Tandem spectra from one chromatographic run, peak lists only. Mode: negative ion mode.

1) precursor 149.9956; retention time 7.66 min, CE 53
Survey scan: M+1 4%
# Big peaks [30-100%]
106.0058, 149.9956
# Mid-size peaks [10-30%]
53.0640, 65.0783, 78.0641, 88.0761

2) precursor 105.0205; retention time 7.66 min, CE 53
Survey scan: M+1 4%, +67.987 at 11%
# Big peaks [30-100%]
72.9933, 105.0206
# Mid-size peaks [10-30%]
59.0138, 75.0091

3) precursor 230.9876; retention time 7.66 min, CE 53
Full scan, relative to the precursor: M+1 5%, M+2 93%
# Big peaks [30-100%]
78.9193
# Small peaks [0-10%]
55.2179, 56.4903, 58.3103, 60.5847, 65.8509, 70.0016, 95.8514, 180.6758

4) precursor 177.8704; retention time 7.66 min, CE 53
# Big peaks [30-100%]
78.9192, 80.9172
# Mid-size peaks [10-30%]
91.9741
# Small peaks [0-10%]
51.8892, 59.1498, 61.8208, 94.1660, 120.5039

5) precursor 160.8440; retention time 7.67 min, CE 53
# Big peaks [30-100%]
78.9192, 80.9172
# Mid-size peaks [10-30%]
160.8442
# Small peaks [0-10%]
72.0725

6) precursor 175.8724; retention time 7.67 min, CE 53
# Big peaks [30-100%]
78.9193
# Small peaks [0-10%]
50.4382, 50.7291, 54.8142, 56.7259, 60.4950, 64.1446, 74.7330, 139.5331, 153.8299

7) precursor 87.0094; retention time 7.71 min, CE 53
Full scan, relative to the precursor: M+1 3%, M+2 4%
# Big peaks [30-100%]
87.0097
# Mid-size peaks [10-30%]
50.8748, 55.9998, 58.2474

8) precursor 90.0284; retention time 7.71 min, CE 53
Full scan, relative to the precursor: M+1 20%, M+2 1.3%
# Big peaks [30-100%]
90.0285
# Small peaks [0-10%]
65.4670, 72.0170, 72.6872

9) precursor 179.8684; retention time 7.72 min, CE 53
# Big peaks [30-100%]
80.9172
# Small peaks [0-10%]
79.9579, 100.9269

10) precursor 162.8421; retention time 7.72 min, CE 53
# Big peaks [30-100%]
80.9173
# Small peaks [0-10%]
162.8424

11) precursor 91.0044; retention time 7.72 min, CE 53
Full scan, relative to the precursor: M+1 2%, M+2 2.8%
# Big peaks [30-100%]
52.9617, 59.2914, 67.8415, 78.0941

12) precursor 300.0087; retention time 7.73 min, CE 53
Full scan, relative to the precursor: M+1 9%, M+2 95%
# Big peaks [30-100%]
78.9192
# Small peaks [0-10%]
80.9172, 91.9733, 116.0409, 175.1382, 212.8224, 215.7731, 254.0495, 264.0980

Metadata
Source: Rattus norvegicus
Instrument: Thermo Q Exactive Orbitrap
Study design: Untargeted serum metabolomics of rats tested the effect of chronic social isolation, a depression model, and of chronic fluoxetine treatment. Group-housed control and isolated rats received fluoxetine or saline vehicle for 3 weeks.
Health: control (group housed)
Material: serum
Treatment: vehicle (saline)
Time: 3 weeks treatment
Run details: group: Control
Dataset: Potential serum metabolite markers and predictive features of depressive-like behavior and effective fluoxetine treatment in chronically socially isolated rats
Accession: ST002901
